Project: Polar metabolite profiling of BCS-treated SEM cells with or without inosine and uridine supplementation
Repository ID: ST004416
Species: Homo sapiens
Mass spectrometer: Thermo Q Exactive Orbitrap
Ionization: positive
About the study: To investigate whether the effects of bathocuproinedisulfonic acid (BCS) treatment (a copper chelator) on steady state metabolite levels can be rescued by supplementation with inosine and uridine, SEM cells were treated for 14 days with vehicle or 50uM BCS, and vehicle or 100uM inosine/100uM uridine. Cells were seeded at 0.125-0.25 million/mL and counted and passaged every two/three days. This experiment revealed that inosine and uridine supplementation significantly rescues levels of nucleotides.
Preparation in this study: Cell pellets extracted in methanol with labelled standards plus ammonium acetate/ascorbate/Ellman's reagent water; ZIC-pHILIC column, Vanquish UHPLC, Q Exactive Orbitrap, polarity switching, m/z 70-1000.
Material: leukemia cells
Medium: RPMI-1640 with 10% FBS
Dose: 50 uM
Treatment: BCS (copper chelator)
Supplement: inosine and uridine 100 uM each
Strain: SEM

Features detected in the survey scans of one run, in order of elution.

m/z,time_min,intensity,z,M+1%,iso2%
155.107,9.86,8.2e4,-,-,-
320.067,9.86,8.1e4,-,-,-
198.097,9.86,7.7e4,-,-,-
307.026,9.86,6.7e4,-,-,-
192.987,9.88,1.8e5,-,-,-
245.026,9.88,1.5e5,-,-,-
264.047,9.88,1.2e5,-,-,-
118.079,9.88,6.5e4,-,-,-
348.061,9.90,1.6e5,-,-,-
333.021,9.90,9.8e4,-,-,-
482.114,9.90,8.0e4,-,-,-
189.196,9.90,7.1e4,-,-,-
438.220,9.90,6.7e4,-,-,-
85.028,9.90,5.9e4,-,-,-
345.042,9.92,4.9e5,-,-,-
363.032,9.92,2.9e5,-,-,-
299.037,9.92,2.7e5,-,-,-
415.084,9.92,1.2e5,-,-,-
175.148,9.92,8.1e4,-,-,-
171.040,9.92,7.4e4,-,-,-
296.097,9.94,8.4e5,-,-,-
322.076,9.94,8.0e5,-,-,-
260.076,9.94,7.4e5,-,-,-
275.087,9.94,7.3e5,-,-,-
319.077,9.94,7.2e5,-,-,-
257.076,9.94,7.1e5,-,-,-
239.066,9.94,5.1e5,-,-,-
249.108,9.94,4.6e5,-,-,-
368.082,9.94,3.3e5,-,-,-
185.092,9.94,3.2e5,-,-,-
242.066,9.94,2.6e5,-,-,-
205.082,9.94,1.9e5,-,-,-
408.113,9.94,1.9e5,-,-,-
265.111,9.94,1.8e5,-,-,-
318.081,9.94,1.7e5,-,-,-
306.081,9.94,1.7e5,-,-,-
451.119,9.94,1.7e5,-,-,-
263.054,9.94,1.6e5,-,-,-
390.102,9.94,1.6e5,-,-,-
184.090,9.94,1.0e5,-,-,-
280.101,9.94,8.9e4,-,-,-
422.337,9.94,7.6e4,-,-,-
276.155,9.94,7.3e4,-,-,-
142.086,9.94,7.2e4,-,-,-
188.128,9.94,7.1e4,-,-,-
156.102,9.94,6.2e4,-,-,-
340.087,9.96,7.3e5,-,-,-
324.092,9.96,5.8e5,-,-,-
102.128,9.96,5.3e5,-,-,-
195.076,9.96,2.3e5,-,-,-
405.113,9.96,1.9e5,-,-,-
412.389,9.96,1.7e5,-,-,-
360.139,9.96,1.1e5,-,-,-
129.066,9.96,9.8e4,-,-,-
388.085,9.96,8.1e4,-,-,-
128.107,9.96,7.7e4,-,-,-
129.102,9.96,7.7e4,-,-,-
158.154,9.98,5.0e5,-,-,-
489.085,9.98,2.6e5,-,-,-
173.201,9.98,2.3e5,-,-,-
403.084,9.98,2.1e5,-,-,-
281.026,9.98,1.7e5,-,-,-
327.032,9.98,1.2e5,-,-,-
424.108,9.98,1.2e5,-,-,-
127.050,9.98,8.8e4,-,-,-
243.061,9.98,7.3e4,-,-,-
314.146,9.98,6.4e4,-,-,-
313.029,10.00,2.6e5,-,-,-
482.997,10.00,1.5e5,-,-,-
383.129,10.00,9.5e4,-,-,-
346.057,10.00,8.0e4,-,-,-
273.036,10.02,7.7e5,-,-,-
252.993,10.02,5.0e5,-,-,-
277.055,10.02,2.7e5,-,-,-
228.050,10.02,1.4e5,-,-,-
297.021,10.02,1.2e5,-,-,-
183.029,10.02,9.1e4,-,-,-
169.049,10.02,8.1e4,-,-,-
348.055,10.04,7.0e5,1,14,-
291.082,10.04,4.2e5,-,-,-
227.055,10.04,3.8e5,-,-,-
171.005,10.04,3.8e5,-,-,-
200.055,10.04,3.3e5,-,-,-
182.045,10.04,3.1e5,-,-,-
469.000,10.04,2.4e5,-,-,-
287.039,10.04,2.2e5,-,-,-
274.055,10.04,2.0e5,-,-,-
367.098,10.04,1.6e5,-,-,-
452.103,10.04,1.4e5,-,-,-
411.113,10.04,1.4e5,-,-,-
444.079,10.04,1.2e5,-,-,-
396.094,10.04,1.2e5,-,-,-
139.039,10.04,1.0e5,-,-,-
241.032,10.04,9.3e4,-,-,-
291.047,10.04,8.4e4,-,-,-
189.039,10.04,8.1e4,-,-,-
142.050,10.04,7.1e4,-,-,-
141.066,10.04,6.9e4,-,-,-
275.039,10.06,8.4e5,1,11,-
259.044,10.06,7.2e5,1,13,-
